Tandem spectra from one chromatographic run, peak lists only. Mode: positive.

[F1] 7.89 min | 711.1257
711.122 ... 100; 657.313 ... 17; 708.199 ... 14; 335.930 ... 13; 558.031 ... 12; 535.098 ... 12; 708.697 ... 12; 322.266 ... 11; 619.957 ... 11; 639.097 ... 10

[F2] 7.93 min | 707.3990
707.390 ... 100; 344.968 ... 10; 299.053 ... 10; 326.967 ... 9; 415.038 ... 9; 225.043 ... 8; 355.070 ... 7; 226.043 ... 7; 283.024 ... 7; 418.998 ... 7

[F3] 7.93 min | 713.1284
711.135 ... 100; 713.129 ... 62; 339.294 ... 12; 424.678 ... 12; 510.893 ... 11; 570.285 ... 11; 364.025 ... 9; 654.943 ... 9; 486.103 ... 9; 328.843 ... 9

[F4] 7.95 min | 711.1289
711.127 ... 100; 707.403 ... 26; 708.401 ... 19; 707.550 ... 7; 429.064 ... 6; 462.949 ... 6; 709.391 ... 6; 361.022 ... 5; 623.324 ... 5; 299.931 ... 5

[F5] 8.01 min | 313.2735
283.030 ... 100; 266.999 ... 77; 299.063 ... 60; 265.020 ... 57; 225.042 ... 47; 227.026 ... 28; 284.030 ... 28; 281.050 ... 22; 248.989 ... 21; 285.027 ... 19

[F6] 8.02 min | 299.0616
299.063 ... 100; 281.049 ... 67; 283.032 ... 47; 285.029 ... 37; 267.001 ... 30; 266.020 ... 24; 284.032 ... 23; 282.052 ... 22; 265.017 ... 19; 268.035 ... 9

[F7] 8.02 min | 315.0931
283.030 ... 100; 225.043 ... 56; 266.999 ... 56; 299.061 ... 55; 265.021 ... 30; 284.033 ... 25; 300.063 ... 19; 267.997 ... 19; 227.025 ... 16; 281.051 ... 16

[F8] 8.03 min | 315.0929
283.030 ... 100; 225.044 ... 85; 267.000 ... 60; 265.021 ... 57; 299.063 ... 54; 284.030 ... 51; 281.051 ... 25; 248.989 ... 24; 285.031 ... 23; 300.061 ... 22

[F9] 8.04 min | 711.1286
711.124 ... 100; 285.017 ... 9; 342.018 ... 8; 417.036 ... 7; 693.131 ... 6; 359.022 ... 5; 303.027 ... 4; 620.094 ... 4; 416.043 ... 4; 623.086 ... 4

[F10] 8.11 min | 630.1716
299.064 ... 100; 355.069 ... 51; 356.075 ... 33; 225.042 ... 27; 223.057 ... 20; 300.064 ... 18; 281.052 ... 18; 282.055 ... 17; 398.915 ... 17; 265.017 ... 13

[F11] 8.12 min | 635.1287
635.129 ... 100; 357.070 ... 14; 358.064 ... 13; 356.062 ... 12; 300.062 ... 6; 302.057 ... 6; 359.059 ... 6; 299.068 ... 6; 431.095 ... 5; 301.067 ... 5

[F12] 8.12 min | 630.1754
299.063 ... 100; 355.070 ... 85; 225.042 ... 64; 223.065 ... 59; 359.029 ... 41; 285.008 ... 40; 357.068 ... 36; 300.065 ... 34; 281.049 ... 32; 356.071 ... 26

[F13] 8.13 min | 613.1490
355.073 ... 100; 299.064 ... 61; 285.006 ... 38; 356.067 ... 33; 224.064 ... 32; 223.064 ... 29; 225.043 ... 22; 357.067 ... 19; 267.002 ... 16; 359.026 ... 13

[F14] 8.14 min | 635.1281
635.132 ... 100; 300.063 ... 11; 357.066 ... 10; 356.075 ... 10; 299.064 ... 9; 301.055 ... 8; 223.068 ... 7; 355.074 ... 6; 373.093 ... 6; 431.092 ... 6

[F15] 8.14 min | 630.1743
355.071 ... 100; 299.061 ... 82; 223.064 ... 55; 356.069 ... 47; 225.046 ... 36; 301.055 ... 32; 357.070 ... 26; 285.010 ... 21; 281.051 ... 20; 359.027 ... 19

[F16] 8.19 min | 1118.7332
696.642 ... 100; 697.652 ... 22; 682.631 ... 17; 802.444 ... 15; 1041.497 ... 14; 565.511 ... 14; 824.315 ... 13; 573.210 ... 12; 647.356 ... 12; 698.650 ... 12

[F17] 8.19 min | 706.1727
359.029 ... 100; 415.034 ... 56; 341.015 ... 54; 355.072 ... 48; 223.063 ... 44; 357.051 ... 43; 344.977 ... 34; 360.028 ... 34; 356.069 ... 34; 418.995 ... 33

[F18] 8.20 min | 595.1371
299.062 ... 100; 355.067 ... 55; 300.068 ... 37; 223.063 ... 29; 225.041 ... 22; 281.049 ... 22; 283.027 ... 21; 301.059 ... 19; 285.004 ... 16; 374.081 ... 16

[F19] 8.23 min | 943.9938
682.632 ... 100; 683.632 ... 58; 944.001 ... 30; 940.154 ... 20; 536.354 ... 19; 348.258 ... 19; 461.149 ... 18; 941.138 ... 18; 619.555 ... 17; 664.628 ... 16

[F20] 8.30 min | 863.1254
863.131 ... 100; 418.031 ... 17; 481.976 ... 14; 480.958 ... 13; 386.267 ... 12; 606.273 ... 12; 623.331 ... 12; 401.983 ... 11; 299.055 ... 11; 611.421 ... 10

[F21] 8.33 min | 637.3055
525.177 ... 100; 581.241 ... 82; 393.087 ... 56; 635.130 ... 48; 337.024 ... 44; 637.304 ... 33; 582.245 ... 25; 526.183 ... 20; 469.127 ... 14; 526.996 ... 14

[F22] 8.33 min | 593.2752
593.273 ... 100; 283.049 ... 16; 533.251 ... 15; 591.321 ... 11; 534.271 ... 10; 437.011 ... 10; 567.300 ... 10; 533.292 ... 7; 391.923 ... 7; 335.254 ... 6

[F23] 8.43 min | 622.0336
622.027 ... 100; 565.449 ... 27; 540.008 ... 24; 188.029 ... 19; 349.062 ... 19; 468.980 ... 19; 448.220 ... 17; 199.038 ... 16; 314.663 ... 15; 317.084 ... 15

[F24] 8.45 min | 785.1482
785.152 ... 100; 184.072 ... 24; 301.065 ... 13; 313.063 ... 12; 184.103 ... 12; 782.176 ... 12; 241.053 ... 10; 355.066 ... 10; 781.186 ... 10; 325.209 ... 9

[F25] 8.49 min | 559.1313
559.130 ... 100; 301.063 ... 17; 357.080 ... 12; 287.003 ... 11; 300.062 ... 10; 227.040 ... 10; 355.068 ... 10; 299.060 ... 8; 226.045 ... 8; 225.042 ... 8

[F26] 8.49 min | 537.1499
285.008 ... 100; 355.069 ... 78; 299.060 ... 72; 225.043 ... 59; 223.062 ... 51; 266.999 ... 35; 356.070 ... 31; 357.069 ... 23; 286.011 ... 19; 268.980 ... 18

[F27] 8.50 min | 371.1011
285.010 ... 100; 266.998 ... 59; 299.062 ... 54; 268.978 ... 50; 286.009 ... 27; 303.023 ... 16; 281.051 ... 14; 287.008 ... 14; 300.061 ... 13; 268.003 ... 10

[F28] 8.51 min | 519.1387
299.061 ... 100; 344.981 ... 34; 300.063 ... 31; 281.052 ... 18; 301.065 ... 14; 341.020 ... 10; 225.043 ... 10; 283.029 ... 9; 345.970 ... 8; 326.962 ... 8

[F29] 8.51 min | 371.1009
285.009 ... 100; 299.062 ... 47; 266.999 ... 42; 268.978 ... 28; 303.020 ... 22; 286.011 ... 22; 281.050 ... 20; 300.062 ... 11; 287.009 ... 9; 283.031 ... 8

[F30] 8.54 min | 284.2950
284.296 ... 100; 214.217 ... 14; 183.082 ... 8; 240.162 ... 7; 199.094 ... 6; 194.978 ... 5

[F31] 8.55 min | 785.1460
785.148 ... 100; 184.072 ... 38; 417.039 ... 22; 357.077 ... 14; 271.066 ... 10; 267.166 ... 9; 572.987 ... 8; 648.959 ... 8; 535.496 ... 8; 394.992 ... 8

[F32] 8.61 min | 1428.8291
682.630 ... 100; 683.638 ... 62; 942.660 ... 28; 617.470 ... 16; 760.204 ... 15; 1015.980 ... 15; 608.567 ... 13; 1032.248 ... 13; 538.498 ... 13; 1236.975 ... 12

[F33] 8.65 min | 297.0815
283.030 ... 100; 265.022 ... 52; 281.051 ... 51; 284.029 ... 44; 266.022 ... 28; 267.000 ... 26; 248.992 ... 21; 282.055 ... 15; 285.029 ... 14; 225.041 ... 11

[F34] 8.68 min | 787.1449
785.151 ... 100; 787.142 ... 63; 184.074 ... 25; 767.129 ... 14; 185.075 ... 10; 497.006 ... 8; 500.094 ... 8; 730.638 ... 8; 358.070 ... 7; 233.074 ... 7

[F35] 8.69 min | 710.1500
710.148 ... 100; 353.266 ... 12; 319.105 ... 12; 495.024 ... 12; 359.023 ... 10; 237.124 ... 10; 312.311 ... 9; 381.334 ... 9; 374.962 ... 9; 358.070 ... 9

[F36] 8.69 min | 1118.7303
696.647 ... 100; 697.651 ... 53; 694.680 ... 13; 678.682 ... 11; 565.224 ... 11; 434.981 ... 11; 650.372 ... 9; 385.293 ... 9; 820.485 ... 9; 261.035 ... 9

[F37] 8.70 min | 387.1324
299.063 ... 100; 300.063 ... 31; 281.050 ... 28; 265.017 ... 18; 283.030 ... 13; 225.042 ... 7; 301.058 ... 7; 282.051 ... 6; 384.328 ... 4; 285.009 ... 3

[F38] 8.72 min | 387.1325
299.063 ... 100; 281.050 ... 40; 300.062 ... 29; 283.032 ... 24; 301.059 ... 20; 225.044 ... 11; 285.022 ... 9; 284.031 ... 8; 265.021 ... 8; 226.044 ... 6

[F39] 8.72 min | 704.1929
355.069 ... 100; 299.060 ... 77; 223.064 ... 36; 356.069 ... 34; 359.028 ... 29; 357.065 ... 26; 429.091 ... 21; 225.041 ... 19; 300.060 ... 17; 281.053 ... 13

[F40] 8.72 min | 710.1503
710.148 ... 100; 357.067 ... 19; 356.062 ... 9; 301.054 ... 9; 302.061 ... 9; 358.068 ... 8; 355.069 ... 8; 299.061 ... 7; 223.063 ... 6; 359.061 ... 5

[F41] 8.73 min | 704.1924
355.069 ... 100; 299.060 ... 60; 223.063 ... 53; 359.031 ... 39; 225.043 ... 28; 357.068 ... 23; 429.091 ... 22; 356.072 ... 21; 281.050 ... 18; 285.009 ... 16

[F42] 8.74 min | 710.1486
710.148 ... 100; 357.072 ... 10; 223.060 ... 10; 228.043 ... 7; 299.067 ... 7; 431.082 ... 6; 227.034 ... 4; 225.056 ... 4; 301.063 ... 4; 281.051 ... 4

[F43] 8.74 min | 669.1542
355.070 ... 100; 299.061 ... 36; 356.068 ... 33; 285.007 ... 31; 301.055 ... 28; 225.038 ... 20; 359.026 ... 20; 300.055 ... 16; 373.082 ... 15; 290.916 ... 14

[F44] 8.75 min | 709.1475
709.145 ... 100; 357.068 ... 16; 431.093 ... 13; 223.068 ... 13; 355.065 ... 9; 225.049 ... 8; 356.075 ... 8; 300.059 ... 7; 301.073 ... 7; 301.910 ... 6

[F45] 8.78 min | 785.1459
785.145 ... 100; 359.025 ... 7; 361.029 ... 6; 184.072 ... 4; 357.060 ... 4; 355.072 ... 4; 299.059 ... 4; 360.028 ... 4; 356.075 ... 4; 415.036 ... 3

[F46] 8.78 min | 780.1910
359.028 ... 100; 415.034 ... 87; 355.072 ... 58; 360.029 ... 43; 223.064 ... 43; 357.050 ... 41; 299.061 ... 36; 344.978 ... 36; 361.031 ... 34; 371.099 ... 28

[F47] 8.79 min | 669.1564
355.070 ... 100; 299.064 ... 82; 225.043 ... 47; 285.012 ... 43; 356.071 ... 35; 357.065 ... 30; 373.080 ... 29; 226.045 ... 20; 359.025 ... 18; 300.060 ... 17

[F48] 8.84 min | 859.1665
859.165 ... 100; 300.089 ... 35; 580.550 ... 34; 400.987 ... 32; 677.613 ... 29; 237.079 ... 27; 419.015 ... 27; 535.978 ... 26; 360.197 ... 26; 803.047 ... 26

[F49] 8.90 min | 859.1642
859.172 ... 100; 223.165 ... 19; 358.075 ... 19; 241.092 ... 17; 546.044 ... 17; 429.097 ... 17; 357.058 ... 16; 356.074 ... 16; 454.149 ... 15; 358.044 ... 14

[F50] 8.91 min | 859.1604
859.157 ... 100; 603.537 ... 27; 474.996 ... 15; 578.530 ... 14; 273.242 ... 13; 265.257 ... 13; 565.062 ... 13; 570.237 ... 13; 227.143 ... 13; 447.430 ... 12

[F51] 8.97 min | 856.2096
489.057 ... 100; 420.988 ... 77; 419.994 ... 74; 563.074 ... 72; 355.074 ... 69; 360.032 ... 63; 429.082 ... 61; 356.068 ... 57; 493.014 ... 57; 400.984 ... 56

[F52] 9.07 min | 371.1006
285.011 ... 100; 267.001 ... 54; 268.976 ... 51; 299.060 ... 36; 300.061 ... 14; 281.053 ... 13; 303.016 ... 11; 286.008 ... 10; 301.056 ... 9; 253.958 ... 9

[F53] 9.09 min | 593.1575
285.010 ... 100; 355.071 ... 65; 299.062 ... 52; 239.094 ... 48; 266.998 ... 32; 303.024 ... 26; 300.062 ... 23; 281.049 ... 21; 418.993 ... 21; 286.010 ... 20

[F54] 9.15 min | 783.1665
783.164 ... 100; 355.070 ... 16; 357.069 ... 11; 184.072 ... 8; 299.064 ... 7; 356.069 ... 6; 223.069 ... 4; 303.009 ... 4; 429.089 ... 4; 228.018 ... 3

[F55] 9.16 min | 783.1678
783.168 ... 100; 357.066 ... 27; 356.070 ... 16; 371.110 ... 11; 299.064 ... 10; 268.984 ... 9; 285.009 ... 9; 355.067 ... 9; 184.071 ... 8; 374.076 ... 8

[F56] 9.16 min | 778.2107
355.072 ... 100; 299.065 ... 43; 356.076 ... 39; 693.996 ... 29; 297.083 ... 25; 223.067 ... 20; 301.053 ... 20; 207.036 ... 20; 287.003 ... 20; 429.090 ... 19

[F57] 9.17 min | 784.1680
784.170 ... 100; 184.072 ... 43; 359.040 ... 38; 361.026 ... 25; 565.696 ... 24; 497.380 ... 22; 526.347 ... 22; 535.467 ... 20; 358.073 ... 19; 226.041 ... 19

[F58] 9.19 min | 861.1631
859.169 ... 100; 861.166 ... 49; 198.985 ... 19; 652.874 ... 16; 267.208 ... 15; 595.761 ... 15; 242.088 ... 14; 237.088 ... 13; 593.985 ... 13; 461.208 ... 13

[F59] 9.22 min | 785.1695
783.167 ... 100; 785.167 ... 66; 357.067 ... 14; 184.077 ... 9; 358.066 ... 6; 363.026 ... 5; 359.070 ... 4; 597.031 ... 4; 458.887 ... 3; 284.059 ... 3

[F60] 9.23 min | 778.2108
355.069 ... 100; 299.061 ... 72; 223.063 ... 70; 429.086 ... 45; 356.070 ... 34; 225.044 ... 31; 359.026 ... 27; 357.066 ... 21; 281.052 ... 19; 224.065 ... 19

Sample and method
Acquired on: maXis
Method: C18 reversed phase, ESI, maXis Q-TOF
Run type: blank
Study: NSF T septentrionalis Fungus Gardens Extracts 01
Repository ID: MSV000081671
